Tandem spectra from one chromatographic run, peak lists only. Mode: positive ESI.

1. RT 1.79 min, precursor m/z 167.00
157.0109/999
134.9198/338
142.9670/270
61.0113/205
139.0002/173
141.0159/157
79.0217/152
88.9532/94
107.0860/73
84.9601/69
152.9296/67
116.9099/66
149.0235/64
143.9662/61
115.9643/60
123.0057/53
72.9376/52
120.0810/46

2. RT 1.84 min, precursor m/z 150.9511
61.0113/999
120.9406/415
150.9510/326
135.9278/223
72.9377/220
105.9633/163
138.9511/148
107.9602/105
90.9481/102
67.9354/85
102.9303/84
128.0193/78
140.9511/76
109.0155/73
105.9176/71
117.9172/66
126.9721/48
108.0167/47

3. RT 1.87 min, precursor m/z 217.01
157.0111/999
115.0950/199
114.0916/178
61.0114/127
139.0004/70

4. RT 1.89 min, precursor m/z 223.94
62.0192/999
165.0067/286
71.9300/160
90.9481/103
155.9747/88
61.0114/87
55.9352/86
137.0117/78
177.9570/74
118.9252/71
165.0545/71
150.9514/66
72.9376/65
93.0703/61
196.9569/52
87.9069/49
136.9355/46
105.9175/45

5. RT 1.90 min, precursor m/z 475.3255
475.3256/999
63.8873/120
89.0603/9
105.9788/7
199.8898/6
79.0219/6
52.9576/6

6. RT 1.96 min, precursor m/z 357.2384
114.0916/999
228.1593/223
85.0653/221
208.1332/201
113.0600/163
132.1020/93
96.0812/92
227.1754/83
245.1855/70
190.1227/66
207.1497/41

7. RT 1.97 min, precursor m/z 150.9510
61.0113/999
120.9407/388
150.9510/362
72.9378/215
135.9274/196
138.9513/168
105.9632/156
109.0153/109
128.0194/106
107.9600/105
102.9302/93
67.9355/91
90.9482/90
140.9512/85
105.9175/65
126.9721/61
100.0248/54
70.9585/47

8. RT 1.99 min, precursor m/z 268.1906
174.1488/999
98.0967/658
250.1802/616
156.1382/600
268.1913/506
112.1123/185
146.9471/150
135.0807/109
100.1124/105
116.1071/103
208.9550/92
55.0548/90
79.0215/74
244.9362/65
81.0705/54
59.0497/54
88.0763/52
220.8851/51

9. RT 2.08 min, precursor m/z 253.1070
235.0962/999
179.0701/396
192.0781/310
177.0912/294
175.0754/292
191.0708/265
211.0963/239
238.0831/213
253.1063/202
207.1014/185
205.0856/132
221.0814/130
151.0754/82
147.0802/79
192.9771/73
79.0216/72
236.0995/70
181.0855/68

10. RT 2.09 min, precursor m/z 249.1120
249.1118/999
159.0803/730
187.0753/536
131.0855/390
188.9243/384
189.0909/293
204.0781/283
170.9137/247
129.0700/215
231.1016/200
161.0964/198
157.0644/195
171.0798/157
216.0782/125
143.0857/104
173.0594/66
170.0721/61
199.0752/57

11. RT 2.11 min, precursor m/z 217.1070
155.0703/999
111.0443/670
173.0808/393
217.1069/209
83.0496/205
157.0109/178
101.0601/143
55.0549/95
127.0755/79
89.0602/77
129.0547/69
156.0735/61
87.0445/60
85.0653/50
89.0238/47

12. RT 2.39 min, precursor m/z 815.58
815.5807/999
107.9990/7
704.0623/6
339.8059/6

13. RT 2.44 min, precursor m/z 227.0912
209.0808/999
194.0572/498
212.0677/413
177.0545/387
227.0912/333
149.0597/277
121.0649/142
167.0701/86
197.0442/86
148.0520/84
210.0840/69
166.0623/62
176.0467/55
153.0545/49
170.0574/42

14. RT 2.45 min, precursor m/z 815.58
815.5809/999
464.6681/9
487.0293/8
147.0419/8
121.1037/8
383.8170/7
619.7945/7
81.9900/7

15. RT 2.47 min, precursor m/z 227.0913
209.0809/999
194.0574/547
212.0679/463
177.0546/453
227.0913/344
210.0842/306
149.0599/301
121.0650/203
197.0444/146
148.0519/137
195.0608/134
167.0702/113
213.0713/110
178.0579/108
176.0466/64
166.0624/63
109.1014/62
170.0573/57

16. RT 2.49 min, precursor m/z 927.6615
927.6614/999
64.4908/23

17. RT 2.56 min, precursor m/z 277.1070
235.0965/999
277.1070/918
259.0965/626
233.0808/599
231.1014/439
217.0859/364
249.1120/310
221.0807/280
175.0754/271
193.0862/204
179.0703/186
219.0648/161
230.0936/143
63.8951/141
189.0911/119
209.0811/101
234.0864/95
203.1066/75

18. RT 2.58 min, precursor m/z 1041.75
1041.7484/999
1040.7460/856

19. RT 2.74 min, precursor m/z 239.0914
221.0807/999
239.0911/346
165.0910/238
197.0808/116
193.0857/112
206.0571/105
191.0702/98
209.0807/94
222.0841/82
178.0625/77
63.9564/66
105.0701/56
137.0596/52
135.0805/52
207.0643/51
161.0595/48
193.0495/43

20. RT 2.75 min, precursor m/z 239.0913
221.0805/999
239.0910/340
222.0838/273
165.0909/266
84.9601/179
197.0806/148
193.0857/124
162.9734/108
206.0571/105
58.0658/100
191.0699/99
105.0700/98
180.9840/90
209.0808/87
178.0622/85
207.0637/66
137.0596/62
135.0804/61

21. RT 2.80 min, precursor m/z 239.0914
221.0807/999
239.0909/331
165.0904/199
197.0807/157
193.0854/126
178.0627/105
191.0704/102
61.0115/80
222.0838/56
193.0492/55
209.0812/54
149.0595/45
206.0564/42
105.0701/41

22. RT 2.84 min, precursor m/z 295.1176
234.9879/999
221.0807/635
235.0598/505
203.0701/474
75.0446/390
216.9764/195
249.0746/162
179.0703/143
233.0802/143
207.0652/124
175.0750/114
61.0114/91
225.8857/57
217.0496/52
79.0216/48
236.0625/47
235.9895/43
57.0342/41

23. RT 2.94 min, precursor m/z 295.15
223.0963/999
234.9882/155
181.0857/116
277.1427/93
211.0963/74
193.0858/69
224.0995/60
205.0857/57

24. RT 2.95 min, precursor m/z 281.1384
209.0809/999
221.0810/338
191.0703/232
263.1277/196
221.1160/136
179.0703/129
151.0754/118
193.1223/115
203.0703/90
167.0704/81
245.1172/69
210.0842/63
193.0861/60
235.1329/56
281.1382/40

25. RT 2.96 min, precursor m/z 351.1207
299.0707/999
255.0808/365
281.0597/177
300.0735/71

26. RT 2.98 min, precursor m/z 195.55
118.9252/999
90.9482/839
169.0224/640
70.9586/604
150.0145/590
166.9955/506
61.0114/492
136.9356/473
185.0060/439
55.9352/436
144.9947/435
72.9378/412
105.9175/364
151.9592/317
160.0170/299
88.9690/289
185.0647/285
163.0056/274

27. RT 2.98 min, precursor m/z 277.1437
209.0812/999
191.0706/911
277.1429/863
205.0863/697
247.0968/653
231.1011/485
203.1071/448
175.0763/386
204.0786/326
262.1195/311
193.0857/254
69.0705/240
179.0704/230
203.0701/203
217.0862/200
221.0811/200
227.1058/175
235.0960/148

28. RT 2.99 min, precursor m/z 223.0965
223.0965/999
208.0731/279
178.0626/259
135.0806/210
181.0858/143
165.0912/125
161.0597/69
105.0703/64
151.0757/57
123.0806/46
133.0649/42
191.0704/41
149.0599/32
193.0857/32
153.0910/29
121.0649/25
150.0675/25
147.0808/21

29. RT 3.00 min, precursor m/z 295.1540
223.0963/999
181.0859/145
277.1434/117
211.0962/84
205.0859/76
193.0859/60
224.1003/58
295.1528/43

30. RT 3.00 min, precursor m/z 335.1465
335.1461/999
114.0915/174
317.1357/70
313.1227/15
203.2315/15

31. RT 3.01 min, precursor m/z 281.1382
209.0807/999
221.0808/330
191.0701/262
263.1276/194
221.1158/137
179.0701/136
193.1224/123
203.0702/97
151.0753/91
167.0702/68
245.1168/62
193.0860/60
235.1332/52
210.0838/45
175.0760/44

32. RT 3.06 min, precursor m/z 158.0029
106.9922/999
125.0026/904
128.9508/303
97.0079/275
55.9351/247
78.9975/203
135.9453/146
115.9642/106
146.9612/69
107.9506/56
117.9596/50
90.9480/47
88.9688/46
72.9376/44
153.9559/44
74.9381/42

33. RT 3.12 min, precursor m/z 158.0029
125.0025/999
106.9921/994
97.0079/310
128.9507/303
55.9351/255
78.9975/196
135.9452/142
115.9641/106
146.9612/82
90.9481/53
117.9595/49
153.9556/44
107.9507/44
72.9376/42

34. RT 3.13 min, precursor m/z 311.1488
223.0962/999
261.1118/446
275.1272/145
181.0856/124
293.1379/109
251.1275/93
205.0855/58
265.1430/56
224.0997/56
209.0802/40

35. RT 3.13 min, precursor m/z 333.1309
333.1306/999
114.0915/290
231.0619/264
247.0937/29
215.0320/24

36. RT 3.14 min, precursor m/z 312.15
223.0963/999
261.1118/408
224.0997/201
275.1274/133
181.0858/126
262.1153/118
293.1379/82
251.1274/72
265.1430/56
179.0702/54
205.0858/51
209.0807/42
191.0703/40

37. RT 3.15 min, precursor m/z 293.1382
261.1118/999
223.0962/868
181.0858/760
275.1278/745
205.0860/457
179.0700/349
209.0810/291
265.1436/223
219.1022/219
247.1321/183
191.1063/180
223.1332/172
191.0704/166
231.1010/150
177.0919/149
192.0776/148
293.1378/148
260.1036/87

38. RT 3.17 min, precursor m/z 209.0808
209.0807/999
151.0753/296
167.0702/264
191.0701/133
123.0806/126
203.9384/114
179.0701/93
125.0598/86
121.0649/57
63.9961/54
186.9269/46
185.9277/46
163.0752/38
149.0599/35
139.0753/32
185.9648/24
135.0804/24
91.0547/24

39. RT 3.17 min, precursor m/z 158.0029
106.9922/999
125.0026/911
97.0079/295
128.9507/274
55.9351/223
78.9975/187
135.9452/137
115.9642/97
146.9613/67
90.9480/51
117.9596/49
153.9557/44

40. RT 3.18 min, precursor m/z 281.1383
209.0807/999
221.0808/419
263.1275/281
191.0701/139
221.1156/135
203.0702/99
235.1325/82
193.0859/74
245.1170/69
179.0703/62
193.1221/60
210.0840/59
223.0964/50

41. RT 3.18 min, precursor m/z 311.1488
98.0968/999
223.0964/460
261.1118/231
181.0858/65
275.1276/57
293.1384/49
96.0811/45
251.1269/41

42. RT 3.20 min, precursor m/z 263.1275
221.0808/999
203.0702/511
263.1279/427
175.0755/360
193.0860/331
245.1174/312
221.1155/308
193.1220/215
209.0805/187
179.0701/178
233.0802/153
235.1329/151
151.0749/127
191.0701/108
248.1039/107
213.0910/96
206.0573/83
206.0935/75

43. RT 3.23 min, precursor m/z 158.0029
106.9922/999
125.0026/884
128.9508/280
97.0080/280
55.9351/224
78.9975/211
135.9453/140
115.9643/107
146.9613/73
117.9597/60
107.9508/45
90.9481/44
74.9381/41

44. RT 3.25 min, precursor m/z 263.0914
245.0807/999
263.0912/873
189.0909/466
221.0807/379
246.0840/357
248.0677/333
217.0858/283
233.0443/165
175.0753/130
190.0943/126
222.0841/101
249.0708/100
203.0699/95
218.0893/71
202.0619/66
174.0673/60
161.0963/46

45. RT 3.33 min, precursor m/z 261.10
227.0574/999
245.0679/584
228.0610/323
246.0714/203
216.0652/145
244.0599/45

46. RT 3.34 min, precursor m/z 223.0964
223.0964/999
208.0730/257
178.0624/223
135.0805/205
165.0910/134
181.0859/129
105.0702/79
161.0596/59
151.0755/46
62.0192/45
123.0807/41
191.0701/34
153.0910/34
133.0650/32
193.0858/29
149.0596/26
147.0803/22
121.0650/22

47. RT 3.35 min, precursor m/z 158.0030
106.9923/999
125.0027/904
97.0080/271
128.9509/264
55.9352/204
78.9976/190
135.9454/140
115.9644/102
146.9614/64
117.9599/51
90.9482/47
74.9382/41

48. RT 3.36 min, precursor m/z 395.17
98.0968/999
311.1169/555
182.1541/159
65.0170/46
114.0915/44

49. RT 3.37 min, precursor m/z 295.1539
223.0962/999
234.9886/181
181.0854/104
277.1437/79
205.0857/63
224.1000/59
211.0972/57
193.0860/51
208.0731/40

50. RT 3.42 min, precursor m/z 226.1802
180.1745/999
83.0860/757
81.0704/687
95.0859/676
163.1480/620
107.0859/537
97.1016/515
121.1013/419
226.1799/318
69.0705/301
67.0548/300
93.0702/284
57.0706/261
55.0549/260
124.1123/241
100.0760/183
97.0650/180
114.0916/178

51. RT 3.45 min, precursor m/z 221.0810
221.0806/999
203.0701/972
175.0753/704
206.0572/242
147.0802/131
174.9846/110
179.0702/81
145.0650/81
204.0736/76
176.0794/59
119.0859/55
191.0349/49
117.0701/45

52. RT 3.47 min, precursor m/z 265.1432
265.1429/999
247.1325/739
235.0961/628
177.0908/551
223.0962/477
205.0857/461
181.0859/310
219.1376/253
191.0701/225
223.1312/183
204.0780/166
216.1139/105
190.0620/105
151.0751/96
191.1060/96
193.0858/94
217.0853/91
219.1035/77

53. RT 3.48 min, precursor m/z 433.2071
155.0703/999
111.0444/243
173.0809/202
83.0497/106
217.1069/83
55.0549/69
127.0755/64
156.0736/54

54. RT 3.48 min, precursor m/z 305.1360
305.1330/999
63.9925/615
63.9888/292
228.9293/138
246.9386/125
230.9076/71
284.1740/60
278.9712/57
64.0410/51

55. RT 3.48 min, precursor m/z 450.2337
155.0702/999
173.0810/255
217.1070/163
111.0444/128
433.2055/48
156.0739/40

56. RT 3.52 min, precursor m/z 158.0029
125.0025/999
106.9921/978
97.0079/310
128.9507/254
55.9351/213
78.9975/183
135.9452/133
115.9642/118
146.9611/77
117.9596/62
90.9480/51
74.9380/47
153.9557/43

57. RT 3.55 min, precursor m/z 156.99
125.0026/999
106.9922/891
115.9642/665
97.0079/309
74.9381/209
78.9975/180
133.9746/115
126.9554/60
92.9484/57

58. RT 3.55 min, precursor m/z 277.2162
93.0703/999
81.0703/661
107.0858/658
277.2156/580
95.0857/535
79.0546/505
121.1013/504
135.1166/479
67.0548/443
119.0857/342
109.1013/339
105.0702/326
149.1323/319
71.0860/295
83.0859/294
111.0807/261
55.0549/257
91.0545/255

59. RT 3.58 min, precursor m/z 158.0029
125.0026/999
106.9923/974
97.0080/322
128.9508/255
55.9351/217
78.9975/185
135.9454/124
115.9643/116
146.9613/73
117.9597/56
90.9481/47
153.9558/40

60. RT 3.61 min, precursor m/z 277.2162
93.0704/999
81.0703/834
67.0549/703
107.0859/661
277.2154/601
79.0548/598
135.1171/563
95.0858/539
121.1015/514
69.0705/464
105.0703/367
147.1171/347
119.0858/305
149.1325/301
71.0860/294
133.1008/290
109.1013/253
65.0367/244

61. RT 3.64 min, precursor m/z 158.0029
106.9922/999
125.0026/912
97.0079/277
128.9508/238
55.9351/204
78.9975/192
115.9643/127
135.9453/123
146.9613/64
117.9596/59
74.9381/48

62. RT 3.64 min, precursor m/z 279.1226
247.0963/999
237.1120/327
219.1013/214
149.0232/136
248.1003/74
63.9507/64
232.0725/53
215.0699/48
217.0482/47
195.1017/42

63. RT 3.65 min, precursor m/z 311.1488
265.1432/999
223.0963/646
247.1327/314
266.1467/99
205.0858/84
223.1292/74
177.0909/73
235.0962/72
219.1378/64
181.0858/47
98.0968/47
224.0998/45

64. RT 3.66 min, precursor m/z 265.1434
265.1432/999
247.1327/767
235.0963/659
177.0909/640
223.0964/597
205.0858/506
181.0858/374
219.1378/233
223.1313/211
191.0702/210
204.0781/164
216.1142/147
190.0623/125
193.0860/104
151.0753/97
191.1064/86
219.1029/84
232.1090/81

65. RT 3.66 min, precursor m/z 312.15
265.1432/999
223.0964/673
247.1328/319
266.1466/278
224.0998/141
205.0858/92
248.1359/86
177.0910/84
235.0964/81
223.1292/75
219.1379/67
181.0858/56
191.0703/41

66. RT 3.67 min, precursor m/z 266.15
177.0909/999
235.0963/996
247.1327/950
223.0964/833
205.0856/760
181.0858/500
266.1465/441
191.0700/370
219.1375/347
248.1360/323
223.1312/294
204.0780/264
236.0997/257
216.1141/236
178.0943/193
190.0624/192
206.0893/179
219.1021/172

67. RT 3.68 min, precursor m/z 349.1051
335.0787/999
114.0913/370
334.0717/276
295.0681/209
237.0754/207
277.0556/179
204.8365/173
75.9388/165
220.1329/154

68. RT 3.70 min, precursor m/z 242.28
142.1590/999
186.2216/565
208.8836/336
184.2056/218
181.9976/211
84.9603/195
236.8783/127
200.0070/100
218.8680/52
231.8995/49
226.8935/43
113.9641/42
162.9728/40

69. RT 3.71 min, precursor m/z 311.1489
265.1432/999
223.0965/550
247.1326/280
205.0858/108
98.0965/91
235.0949/81
266.1465/77
219.1381/67
181.0852/52
177.0909/51
223.1334/49

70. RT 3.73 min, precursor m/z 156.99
125.0026/999
106.9922/941
115.9642/799
97.0079/328
74.9381/250
78.9975/176
133.9746/133
92.9485/89
126.9555/62
53.9398/53

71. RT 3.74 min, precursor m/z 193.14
119.0493/999
120.0526/153
193.1417/115
100.0759/74
72.0449/44

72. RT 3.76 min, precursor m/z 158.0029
106.9922/999
125.0025/965
97.0079/298
128.9507/240
55.9351/198
78.9975/194
115.9642/146
135.9452/131
146.9612/66
117.9596/64
74.9380/59
90.9480/44

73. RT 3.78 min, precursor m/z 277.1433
209.0806/999
191.0701/900
247.0961/750
231.1011/539
262.1197/486
203.1063/364
204.0780/362
179.0701/304
277.1428/260
221.0805/256
69.0704/254
227.1064/247
203.0702/188
246.1244/186
81.0704/180
193.0856/177
161.0596/177
189.0546/160

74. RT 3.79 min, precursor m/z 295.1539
209.0806/999
191.0702/688
223.0961/654
247.0961/465
262.1194/411
277.1426/401
231.1012/365
204.0783/318
234.9885/279
179.0699/254
203.1063/253
221.0814/208
227.1073/198
235.0961/162
181.0863/160
193.0860/156
81.0703/155
69.0705/152

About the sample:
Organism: Euphorbiaceae
Acquired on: Q-Exactive Plus
Preparation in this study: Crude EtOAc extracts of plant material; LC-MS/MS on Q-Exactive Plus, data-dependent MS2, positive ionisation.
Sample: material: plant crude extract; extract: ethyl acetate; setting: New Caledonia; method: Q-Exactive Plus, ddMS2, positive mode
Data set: New Caledonian Euphorbiaceae part2
Repository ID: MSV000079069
